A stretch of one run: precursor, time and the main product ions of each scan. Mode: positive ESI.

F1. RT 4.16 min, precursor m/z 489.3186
m/e: 86.1018, 116.0751, 120.0852, 121.0876, 229.1578, 233.1683, 234.1707, 261.1629, 262.1663, 487.3514
rel. int.: 32, 22, 53, 4, 18, 100, 19, 48, 10, 5

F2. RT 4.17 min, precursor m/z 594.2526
m/e: 126.0263, 208.0672, 227.1467, 335.2396, 336.2437, 353.2491, 460.2536, 461.2565, 478.2633, 479.2679
rel. int.: 14, 22, 15, 67, 21, 20, 58, 18, 100, 29

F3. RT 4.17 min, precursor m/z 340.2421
m/e: 86.1034, 103.0800, 110.0761, 130.0703, 131.0748, 133.1053, 136.0819, 159.1245, 271.1576, 273.1699
rel. int.: 7, 37, 8, 30, 100, 9, 9, 8, 9, 31

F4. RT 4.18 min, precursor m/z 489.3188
m/e: 86.1014, 116.0751, 120.0852, 121.0880, 229.1584, 233.1681, 234.1710, 261.1626, 262.1674, 487.3501
rel. int.: 35, 27, 57, 6, 19, 100, 18, 42, 8, 5

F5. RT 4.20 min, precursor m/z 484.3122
m/e: 110.0752, 116.0754, 120.0851, 156.0804, 233.1677, 261.1623, 345.1472, 349.1412, 438.2998, 466.2941
rel. int.: 34, 36, 66, 39, 100, 29, 36, 43, 52, 41

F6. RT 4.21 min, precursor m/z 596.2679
m/e: 126.0264, 208.0671, 227.1462, 319.2449, 337.2550, 338.2577, 462.2691, 463.2726, 478.2632, 480.2790
rel. int.: 16, 12, 13, 14, 46, 13, 100, 35, 9, 9

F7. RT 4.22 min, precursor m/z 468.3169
m/e: 86.1019, 110.0754, 156.0805, 285.1640, 286.1664, 343.1685, 344.1755, 345.1796, 346.1803, 466.2917
rel. int.: 4, 29, 50, 17, 4, 18, 100, 27, 3, 7

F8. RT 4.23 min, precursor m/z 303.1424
m/e: 124.0805, 146.0648, 147.0686, 148.0791, 180.1054, 229.1377, 230.1406, 243.1164, 257.1321, 285.1236
rel. int.: 30, 93, 15, 20, 61, 49, 17, 29, 100, 20

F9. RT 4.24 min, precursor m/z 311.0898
m/e: 92.0545, 108.0488, 154.0653, 155.0728, 156.0154, 156.0808, 157.0838, 173.0618, 218.0266, 245.1055
rel. int.: 22, 38, 11, 8, 39, 100, 6, 8, 7, 13

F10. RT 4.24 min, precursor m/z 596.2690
m/e: 126.0262, 208.0671, 227.1459, 319.2442, 337.2549, 338.2580, 462.2688, 463.2719, 464.2690, 480.2796
rel. int.: 14, 11, 13, 13, 46, 14, 100, 30, 8, 8

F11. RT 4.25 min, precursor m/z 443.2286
m/e: 117.0375, 137.0650, 145.0325, 163.0917, 177.0577, 178.0619, 181.1015, 248.1779, 250.1468, 267.1735
rel. int.: 6, 7, 39, 6, 100, 14, 9, 7, 16, 24

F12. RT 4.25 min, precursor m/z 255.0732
m/e: 91.0588, 137.0279, 153.0744, 157.0650, 171.0844, 181.0691, 199.0792, 227.0727, 228.0736, 237.0589
rel. int.: 9, 42, 11, 10, 16, 25, 100, 51, 10, 17

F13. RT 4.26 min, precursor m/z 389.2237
m/e: 135.1197, 159.1214, 259.1530, 313.1110, 317.1964, 318.1993, 319.2012, 344.1159
rel. int.: 1, 1, 1, 1, 100, 17, 2, 1

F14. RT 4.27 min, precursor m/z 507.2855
m/e: 126.0263, 144.1061, 175.1532, 185.1368, 203.1461, 221.1577, 381.2790, 382.2614, 383.2644, 435.2583
rel. int.: 46, 16, 16, 14, 24, 52, 17, 100, 27, 47

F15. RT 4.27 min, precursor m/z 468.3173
m/e: 110.0761, 156.0808, 157.0834, 213.1635, 343.1671, 344.1757, 345.1825, 346.1879, 422.3054, 466.2918
rel. int.: 49, 100, 8, 6, 6, 22, 35, 5, 7, 11

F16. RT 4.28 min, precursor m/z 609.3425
m/e: 358.1552, 359.1623, 360.1668, 462.2680, 466.2356, 467.2411, 468.2489, 482.2314, 485.2531, 591.3190
rel. int.: 16, 100, 28, 21, 49, 28, 17, 13, 11, 15

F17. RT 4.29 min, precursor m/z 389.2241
m/e: 86.1017, 109.1065, 121.1055, 259.1549, 317.1956, 318.1987, 319.2021, 331.2130, 344.1147, 387.2052
rel. int.: 1, 1, 1, 3, 100, 17, 1, 3, 2, 2

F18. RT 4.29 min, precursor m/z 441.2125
m/e: 117.0390, 124.0438, 145.0325, 146.0352, 149.0638, 177.0581, 178.0617, 248.1315, 265.1585, 266.1582
rel. int.: 4, 3, 35, 3, 4, 100, 12, 3, 9, 2

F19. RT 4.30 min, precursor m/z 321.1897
m/e: 108.0855, 126.0958, 136.0799, 148.0794, 150.0955, 166.0898, 168.1058, 178.0913, 194.0850, 196.0992
rel. int.: 59, 29, 62, 100, 80, 64, 53, 32, 70, 26

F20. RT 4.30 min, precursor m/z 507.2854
m/e: 86.1013, 126.0269, 137.0999, 144.1061, 203.1459, 221.1564, 382.2613, 383.2672, 435.2587, 436.2610
rel. int.: 15, 49, 15, 18, 32, 51, 100, 27, 68, 22

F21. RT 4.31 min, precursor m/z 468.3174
m/e: 86.1010, 110.0756, 156.0806, 157.0834, 180.1045, 342.1592, 344.1761, 345.1827, 422.3031, 466.2923
rel. int.: 7, 65, 100, 7, 7, 6, 16, 12, 15, 15

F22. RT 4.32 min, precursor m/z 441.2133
m/e: 117.0378, 124.0434, 145.0328, 146.0350, 149.0636, 177.0581, 178.0618, 248.1324, 265.1583, 267.1726
rel. int.: 5, 3, 32, 4, 5, 100, 11, 2, 9, 2

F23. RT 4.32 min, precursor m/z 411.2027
m/e: 117.0374, 145.0325, 146.0357, 147.0478, 148.0528, 149.0640, 177.0582, 178.0623, 235.1484, 265.1583
rel. int.: 6, 36, 5, 43, 5, 6, 100, 11, 11, 7

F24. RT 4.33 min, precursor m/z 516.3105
m/e: 126.0267, 159.1198, 161.1378, 208.0676, 229.1558, 319.2456, 337.2533, 437.3055, 462.2680, 480.2782
rel. int.: 100, 21, 22, 28, 19, 24, 75, 28, 62, 33

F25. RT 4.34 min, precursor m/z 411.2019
m/e: 117.0385, 119.0531, 145.0327, 147.0484, 148.0513, 149.0637, 177.0587, 178.0616, 235.1481, 265.1567
rel. int.: 6, 5, 37, 42, 5, 6, 100, 10, 10, 5

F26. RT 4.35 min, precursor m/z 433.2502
m/e: 159.0953, 180.1064, 247.0886, 263.0836, 303.1799, 351.1871, 361.2227, 362.2262, 363.2285, 369.2018
rel. int.: 2, 2, 3, 2, 2, 4, 100, 20, 3, 2

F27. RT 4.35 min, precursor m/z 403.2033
m/e: 86.1019, 120.0857, 147.1183, 273.1355, 273.1707, 331.1763, 332.1815, 345.1914, 357.1630, 401.2867
rel. int.: 2, 4, 3, 3, 11, 100, 15, 9, 5, 3

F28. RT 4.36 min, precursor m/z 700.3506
m/e: 301.1592, 450.1714, 451.1776, 452.1801, 573.2385, 574.2452, 575.2535, 576.2592, 577.2637, 698.3234
rel. int.: 9, 100, 60, 16, 22, 17, 31, 23, 10, 65

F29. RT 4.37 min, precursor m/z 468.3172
m/e: 95.0662, 109.1057, 110.0758, 156.0809, 157.0831, 180.1076, 422.3038, 423.3004, 424.3182, 466.2939
rel. int.: 3, 3, 60, 100, 8, 3, 17, 5, 3, 5

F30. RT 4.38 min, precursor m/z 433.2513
m/e: 159.0934, 180.1069, 229.0777, 247.0885, 351.1884, 361.2221, 362.2250, 363.2261, 369.1961, 375.2384
rel. int.: 2, 2, 2, 4, 5, 100, 23, 3, 2, 2

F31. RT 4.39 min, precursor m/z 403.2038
m/e: 120.0855, 130.0672, 135.0873, 273.1706, 331.1232, 331.1737, 332.1787, 345.1902, 346.1921, 401.2890
rel. int.: 4, 3, 4, 9, 6, 100, 23, 11, 4, 6

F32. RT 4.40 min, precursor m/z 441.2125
m/e: 117.0379, 145.0326, 146.0358, 149.0637, 177.0585, 178.0616, 179.0634, 248.1313, 265.1580, 266.1609
rel. int.: 4, 35, 4, 4, 100, 12, 1, 2, 8, 1

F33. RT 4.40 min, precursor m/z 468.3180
m/e: 86.1014, 110.0759, 111.0809, 156.0811, 157.0839, 180.1064, 199.1830, 422.3025, 423.3054, 466.2920
rel. int.: 4, 51, 3, 100, 9, 4, 3, 13, 5, 6

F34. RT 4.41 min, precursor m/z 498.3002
m/e: 86.1017, 104.1118, 125.0035, 126.0271, 184.0772, 185.0795, 319.2466, 337.2563, 371.1240, 462.2691
rel. int.: 6, 4, 4, 7, 100, 6, 4, 10, 12, 11

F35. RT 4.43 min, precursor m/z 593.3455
m/e: 343.1676, 344.1740, 345.1776, 346.1799, 466.2351, 467.2418, 468.2503, 469.2569, 470.2612, 591.3190
rel. int.: 100, 69, 14, 1, 7, 6, 16, 12, 4, 14

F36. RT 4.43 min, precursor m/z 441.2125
m/e: 117.0374, 145.0325, 146.0360, 149.0639, 177.0584, 178.0619, 248.1314, 265.1575, 266.1598, 269.1929
rel. int.: 5, 30, 3, 5, 100, 12, 2, 9, 1, 2

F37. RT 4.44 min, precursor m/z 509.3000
m/e: 85.0338, 126.0260, 259.1938, 297.2069, 330.1752, 343.1675, 344.1741, 383.2921, 384.2758, 385.2797
rel. int.: 33, 47, 27, 16, 20, 28, 16, 17, 100, 27

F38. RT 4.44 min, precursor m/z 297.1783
m/e: 110.0655, 124.0795, 125.0878, 136.0799, 164.0748, 211.1262, 225.1427, 271.1464, 285.1626, 286.1672
rel. int.: 22, 53, 31, 25, 33, 48, 24, 20, 100, 18

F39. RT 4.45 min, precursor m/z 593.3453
m/e: 343.1678, 343.4116, 344.1735, 345.1771, 466.2354, 467.2417, 468.2498, 469.2566, 470.2615, 591.3188
rel. int.: 100, 1, 70, 14, 9, 9, 15, 11, 3, 29

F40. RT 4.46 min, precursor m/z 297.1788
m/e: 124.0800, 125.0866, 126.0957, 136.0796, 164.0749, 211.1272, 225.1405, 269.1312, 270.1373, 285.1624
rel. int.: 85, 43, 26, 31, 46, 47, 36, 27, 25, 100

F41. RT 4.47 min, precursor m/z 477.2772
m/e: 126.0964, 247.0905, 301.1555, 351.1860, 355.1332, 369.1975, 370.1980, 405.2471, 406.2500, 407.2591
rel. int.: 4, 5, 5, 8, 5, 7, 4, 100, 26, 5

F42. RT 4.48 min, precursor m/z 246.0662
m/e: 160.0792, 182.0648, 184.0779, 185.0862, 194.0650, 204.0504, 212.0740, 213.0816, 228.0503, 229.0547
rel. int.: 7, 21, 13, 8, 8, 14, 25, 8, 100, 7

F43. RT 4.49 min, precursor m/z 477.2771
m/e: 86.1037, 120.0845, 301.1603, 329.1546, 351.1864, 369.1966, 370.1993, 405.2480, 406.2484, 433.1595
rel. int.: 6, 9, 7, 7, 10, 13, 6, 100, 29, 6

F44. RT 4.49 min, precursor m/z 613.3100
m/e: 210.0796, 343.1684, 365.1494, 366.1545, 462.2677, 490.2330, 491.2379, 536.2371, 591.3196, 613.3026
rel. int.: 27, 33, 100, 33, 25, 37, 18, 32, 18, 71

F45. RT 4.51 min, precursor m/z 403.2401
m/e: 273.1693, 331.2118, 332.2150, 333.2172
rel. int.: 2, 100, 18, 2

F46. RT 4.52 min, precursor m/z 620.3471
m/e: 206.1211, 277.1942, 373.1779, 454.2719, 455.2679, 466.2356, 467.2419, 468.2496, 472.2829, 591.3190
rel. int.: 68, 49, 41, 50, 21, 100, 52, 29, 43, 36

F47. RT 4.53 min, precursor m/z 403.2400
m/e: 273.1703, 331.2119, 332.2155, 333.2178
rel. int.: 2, 100, 17, 2

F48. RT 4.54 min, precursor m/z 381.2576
m/e: 103.0797, 131.0741, 132.0791, 149.1365, 177.0608, 213.1318, 222.0381, 231.1429, 379.2080, 379.2509
rel. int.: 23, 100, 6, 7, 6, 7, 6, 10, 6, 12

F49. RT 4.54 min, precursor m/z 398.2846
m/e: 103.0796, 107.0900, 117.0957, 131.0745, 132.0775, 175.1377, 273.1685, 331.2124, 395.2430, 396.2433
rel. int.: 17, 3, 4, 81, 4, 4, 3, 100, 3, 5

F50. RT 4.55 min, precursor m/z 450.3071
m/e: 110.0758, 137.0639, 156.0809, 177.0590, 325.1076, 387.0755, 404.2928, 405.2941, 447.2733, 448.2755
rel. int.: 100, 77, 66, 15, 18, 14, 77, 23, 24, 23

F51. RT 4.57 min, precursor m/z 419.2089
m/e: 191.0608, 209.0729, 249.1027, 273.1700, 289.1347, 307.1461, 345.1900, 347.1755, 416.3389, 417.2102
rel. int.: 33, 29, 47, 30, 22, 49, 100, 90, 20, 63

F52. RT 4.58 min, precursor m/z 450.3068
m/e: 110.0758, 137.0637, 151.1146, 156.0815, 351.1862, 375.2378, 404.2935, 406.3097, 447.2610, 448.2795
rel. int.: 100, 65, 29, 85, 22, 46, 37, 32, 61, 23

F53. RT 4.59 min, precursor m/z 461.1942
m/e: 136.0672, 137.0622, 286.1844, 304.1925, 305.1975, 364.1426, 372.1554, 373.1502, 384.1531, 393.1635
rel. int.: 29, 54, 65, 100, 30, 43, 39, 30, 38, 28

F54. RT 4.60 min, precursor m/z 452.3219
m/e: 110.0760, 111.0787, 137.0653, 156.0805, 157.0836, 404.2931, 406.3084, 407.3062, 408.3204, 450.2989
rel. int.: 100, 8, 26, 78, 8, 14, 60, 17, 11, 25

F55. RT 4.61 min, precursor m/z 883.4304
m/e: 315.1360, 323.0940, 324.0974, 422.1624, 439.1878, 440.1912, 493.2004, 589.2562, 617.2497, 618.2547
rel. int.: 23, 66, 14, 15, 58, 14, 11, 16, 100, 41

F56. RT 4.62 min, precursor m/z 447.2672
m/e: 110.0754, 124.0811, 134.0317, 137.0644, 140.1111, 156.0815, 293.2141, 375.2381, 376.2411, 445.2614
rel. int.: 6, 6, 6, 4, 5, 5, 4, 100, 23, 3

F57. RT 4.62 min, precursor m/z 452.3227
m/e: 110.0756, 137.0639, 156.0809, 377.2441, 404.2930, 406.3071, 407.3130, 408.3244, 449.2617, 450.2980
rel. int.: 100, 18, 75, 10, 14, 54, 13, 12, 10, 27

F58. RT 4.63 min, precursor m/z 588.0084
m/e: 120.0854, 199.1833, 343.1675, 344.1723, 464.2177, 465.2260, 466.2355, 467.2419, 468.2480, 585.2407
rel. int.: 3, 2, 100, 20, 3, 2, 11, 8, 2, 2

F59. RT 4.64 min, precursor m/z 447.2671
m/e: 110.0753, 124.0801, 140.1109, 156.0813, 253.1969, 351.1828, 375.2376, 376.2406, 377.2434, 445.2584
rel. int.: 4, 3, 3, 3, 2, 2, 100, 20, 2, 2

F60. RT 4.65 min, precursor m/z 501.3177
m/e: 98.1010, 116.0751, 132.0849, 134.1015, 217.1732, 229.1587, 245.1677, 246.1711, 273.1617, 274.1645
rel. int.: 27, 18, 12, 14, 52, 10, 100, 20, 52, 10

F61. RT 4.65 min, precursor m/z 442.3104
m/e: 103.0802, 111.0572, 121.1061, 124.0806, 131.0747, 137.0623, 177.0596, 228.0509, 323.0938, 375.2353
rel. int.: 14, 12, 11, 13, 58, 34, 24, 26, 14, 100

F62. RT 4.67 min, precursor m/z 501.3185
m/e: 86.1018, 98.1009, 116.0754, 132.0846, 134.1011, 217.1730, 245.1680, 246.1711, 273.1622, 274.1658
rel. int.: 10, 32, 20, 14, 15, 57, 100, 17, 53, 10

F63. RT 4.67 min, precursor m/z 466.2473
m/e: 86.1025, 124.1155, 169.1380, 181.1374, 225.1628, 226.1658, 253.1585, 273.1651, 279.1738, 345.1472
rel. int.: 16, 12, 21, 41, 100, 15, 15, 14, 12, 46

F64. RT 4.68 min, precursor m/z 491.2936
m/e: 126.0261, 209.1349, 333.1808, 333.2271, 351.1854, 369.1968, 419.2636, 420.2667, 421.2657, 489.3159
rel. int.: 4, 7, 4, 5, 10, 12, 100, 22, 4, 4

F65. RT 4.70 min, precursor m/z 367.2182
m/e: 81.0743, 95.0909, 121.1057, 124.0822, 126.0244, 131.0551, 145.1044, 163.0781, 263.0861, 351.1748
rel. int.: 50, 55, 57, 66, 49, 61, 63, 87, 100, 75

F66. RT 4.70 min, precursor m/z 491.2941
m/e: 180.1082, 258.1893, 351.1888, 367.1333, 368.1348, 369.1983, 419.2647, 420.2664, 421.2729, 489.3194
rel. int.: 3, 3, 5, 6, 5, 7, 100, 23, 3, 3

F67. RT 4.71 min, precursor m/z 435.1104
m/e: 188.0392, 228.0511, 229.0582, 230.0618, 231.0562, 240.1095, 414.2337, 417.0908, 432.2452, 435.1040
rel. int.: 5, 95, 100, 15, 5, 5, 4, 4, 3, 12

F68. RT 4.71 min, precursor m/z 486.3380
m/e: 131.0749, 180.1046, 271.1480, 331.1677, 332.1707, 359.1624, 360.1648, 361.1685, 369.1936, 419.2641
rel. int.: 24, 6, 9, 30, 10, 100, 39, 7, 8, 46

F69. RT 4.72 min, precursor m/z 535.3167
m/e: 85.0343, 126.0262, 144.1059, 148.0079, 249.1889, 409.3089, 410.2932, 411.2946, 462.2720, 463.2878
rel. int.: 15, 36, 13, 14, 44, 13, 100, 29, 25, 19

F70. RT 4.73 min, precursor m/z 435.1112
m/e: 109.1059, 170.1049, 216.1084, 228.0513, 229.0578, 230.0580, 240.1089, 293.2118, 369.1983, 414.2361
rel. int.: 7, 8, 21, 95, 100, 16, 8, 7, 9, 7

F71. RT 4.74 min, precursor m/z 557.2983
m/e: 137.0617, 148.0079, 192.1055, 305.1868, 373.2000, 396.1853, 498.2138, 536.2414, 554.2482, 555.2501
rel. int.: 13, 56, 38, 15, 12, 11, 19, 10, 100, 47

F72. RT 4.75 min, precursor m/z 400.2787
m/e: 85.0343, 119.0899, 137.1000, 144.1055, 175.1518, 185.1357, 203.1471, 221.1573, 228.0502, 331.2120
rel. int.: 84, 40, 45, 25, 30, 53, 64, 88, 45, 100

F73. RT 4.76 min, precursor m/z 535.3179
m/e: 126.0275, 148.0086, 249.1891, 410.2908, 411.2931, 462.2731, 463.2888, 464.2925, 533.3131, 533.3410
rel. int.: 12, 7, 13, 40, 12, 9, 100, 29, 12, 13

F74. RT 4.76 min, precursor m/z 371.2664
m/e: 131.0901, 133.1053, 145.1061, 147.1229, 159.1206, 211.1508, 245.1566, 335.2392, 353.2509, 369.2240
rel. int.: 35, 30, 49, 30, 65, 33, 36, 38, 100, 33

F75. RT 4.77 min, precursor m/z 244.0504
m/e: 130.0336, 158.0658, 169.0545, 183.0709, 201.0276, 202.0359, 203.0426, 204.0533, 216.0503, 228.0505
rel. int.: 24, 43, 34, 21, 40, 78, 33, 23, 100, 29

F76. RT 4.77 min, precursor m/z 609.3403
m/e: 124.0801, 180.1058, 181.1086, 182.0851, 303.1732, 304.1761, 357.1812, 358.1898, 482.2333, 607.2764
rel. int.: 8, 100, 12, 5, 51, 9, 4, 8, 3, 8

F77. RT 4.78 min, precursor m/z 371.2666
m/e: 119.0896, 145.1058, 147.1215, 157.1041, 159.1212, 197.1354, 199.1500, 211.1518, 335.2404, 353.2509
rel. int.: 30, 38, 30, 41, 55, 31, 30, 33, 34, 100

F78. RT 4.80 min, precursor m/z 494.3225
m/e: 245.1557, 258.1880, 287.1671, 304.1927, 312.1991, 313.1861, 330.2098, 376.2144, 419.2618, 491.2815
rel. int.: 43, 47, 61, 24, 100, 42, 44, 30, 31, 32

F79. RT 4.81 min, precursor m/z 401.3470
m/e: 72.0870, 95.0901, 109.1062, 267.2340, 331.2123, 348.2913, 366.3040, 367.3036, 383.3283, 384.3184
rel. int.: 28, 25, 20, 22, 26, 54, 100, 27, 71, 34

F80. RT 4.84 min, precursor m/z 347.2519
m/e: 95.0906, 109.1058, 121.1059, 133.1053, 145.1059, 149.1000, 180.1060, 265.2202, 275.2046, 293.2144
rel. int.: 20, 20, 25, 18, 15, 15, 21, 20, 50, 100

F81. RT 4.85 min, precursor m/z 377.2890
m/e: 107.0902, 121.1057, 147.0835, 187.1150, 216.1056, 243.1787, 253.1617, 271.1743, 342.2466, 359.2728
rel. int.: 56, 65, 44, 40, 43, 56, 36, 40, 98, 100

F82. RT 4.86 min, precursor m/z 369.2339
m/e: 119.0907, 131.0904, 133.1066, 145.1055, 147.1209, 157.1042, 159.1215, 199.1517, 213.1671, 355.2657
rel. int.: 27, 25, 25, 25, 23, 24, 45, 37, 52, 100

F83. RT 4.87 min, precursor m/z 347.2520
m/e: 95.0893, 107.0906, 109.1060, 121.1053, 133.1055, 147.1211, 180.1056, 265.2186, 275.2029, 293.2143
rel. int.: 22, 21, 23, 33, 22, 22, 30, 22, 52, 100

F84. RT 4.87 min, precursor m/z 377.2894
m/e: 121.1057, 169.1044, 175.0793, 187.1148, 201.0944, 243.1795, 253.1629, 271.1719, 342.2442, 359.2713
rel. int.: 49, 33, 33, 37, 36, 47, 35, 40, 97, 100

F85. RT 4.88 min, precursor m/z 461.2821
m/e: 331.2124, 389.2534, 390.2567, 391.2588
rel. int.: 2, 100, 21, 2

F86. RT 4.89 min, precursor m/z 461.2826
m/e: 331.2106, 389.2533, 390.2564, 391.2585
rel. int.: 2, 100, 22, 3

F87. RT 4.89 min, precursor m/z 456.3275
m/e: 103.0801, 110.0755, 117.0951, 131.0746, 132.0786, 156.0798, 189.1167, 331.2136, 389.2531, 454.3300
rel. int.: 10, 2, 2, 52, 4, 2, 2, 2, 100, 5

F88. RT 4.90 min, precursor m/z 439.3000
m/e: 85.0336, 103.0797, 123.0480, 131.0748, 132.0777, 137.0640, 144.1058, 231.1153, 249.1880, 277.1840
rel. int.: 31, 25, 62, 100, 10, 17, 11, 10, 15, 58

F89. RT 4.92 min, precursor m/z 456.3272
m/e: 103.0801, 110.0762, 117.0954, 131.0745, 132.0775, 331.2145, 351.1879, 369.1967, 389.2527, 454.3320
rel. int.: 7, 2, 2, 39, 2, 2, 4, 2, 100, 3

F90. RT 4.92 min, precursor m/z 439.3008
m/e: 85.0337, 103.0797, 123.0484, 131.0746, 137.0638, 249.1895, 267.1723, 277.1825, 308.0704, 351.0901
rel. int.: 13, 20, 35, 100, 70, 9, 8, 25, 23, 18

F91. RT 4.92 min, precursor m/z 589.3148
m/e: 299.1414, 346.1939, 348.2092, 392.1992, 406.2137, 421.2378, 464.2199, 465.2261, 466.2335, 467.2372
rel. int.: 12, 8, 20, 13, 15, 19, 100, 94, 65, 14

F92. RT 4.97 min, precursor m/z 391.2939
m/e: 107.0905, 119.0894, 133.1054, 147.1204, 161.1362, 207.1417, 247.1721, 261.1872, 355.2664, 373.2770
rel. int.: 39, 37, 53, 67, 51, 37, 38, 43, 100, 40

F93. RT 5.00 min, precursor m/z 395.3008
m/e: 147.0846, 163.0788, 175.0797, 175.1160, 245.1924, 273.1876, 330.2448, 359.2710, 360.2581, 377.2806
rel. int.: 43, 41, 41, 36, 51, 51, 92, 91, 56, 100

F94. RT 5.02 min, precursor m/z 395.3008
m/e: 147.0842, 151.0799, 163.0792, 175.0797, 245.1928, 273.1879, 330.2453, 359.2708, 360.2583, 377.2818
rel. int.: 51, 45, 58, 49, 69, 45, 96, 91, 52, 100

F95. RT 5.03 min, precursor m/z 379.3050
m/e: 72.0870, 95.0905, 109.1054, 147.0839, 154.0919, 245.1945, 263.2022, 344.2615, 361.2874, 362.2733
rel. int.: 54, 42, 34, 35, 28, 55, 26, 73, 71, 100

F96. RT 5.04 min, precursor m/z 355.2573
m/e: 121.1055, 131.0909, 133.1031, 135.1209, 145.1065, 147.1203, 157.1047, 159.1213, 161.1375, 353.2301
rel. int.: 60, 81, 53, 72, 65, 65, 66, 95, 75, 100

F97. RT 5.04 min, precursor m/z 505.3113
m/e: 115.0911, 147.1192, 227.1444, 355.2672, 433.2773, 434.2837, 447.2941, 485.2911, 503.2626, 503.3340
rel. int.: 9, 9, 13, 9, 100, 25, 37, 9, 12, 22

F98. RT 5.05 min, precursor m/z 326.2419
m/e: 86.1019, 93.0749, 107.0898, 131.0905, 132.1065, 133.1054, 135.1197, 149.1373, 159.1202, 177.1309
rel. int.: 100, 39, 28, 19, 61, 79, 48, 35, 36, 31

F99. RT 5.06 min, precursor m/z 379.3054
m/e: 72.0862, 147.0847, 161.1004, 163.0779, 175.1151, 245.1926, 273.1862, 344.2611, 361.2878, 362.2731
rel. int.: 43, 38, 39, 35, 45, 47, 38, 100, 70, 37

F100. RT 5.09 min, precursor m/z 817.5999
m/e: 159.1208, 313.2190, 337.2546, 338.2578, 355.2654, 356.2686, 357.2716, 373.2761, 374.2794, 391.2862
rel. int.: 5, 2, 10, 3, 100, 27, 4, 64, 18, 3

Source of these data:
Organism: Mus musculus
Mass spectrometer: impact
Study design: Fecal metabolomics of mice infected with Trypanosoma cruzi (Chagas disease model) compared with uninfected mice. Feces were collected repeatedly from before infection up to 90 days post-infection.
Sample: method: LC-MS C18 positive ESI, maXis Impact; time: day 28 post-infection; infection phase: post; material: feces; latitude and longitude as deposited: 32.84 N, 117.26 W; health: Chagas disease (infected); extract: 50% methanol; treatment: Trypanosoma cruzi infection (CL+Luc)
Repository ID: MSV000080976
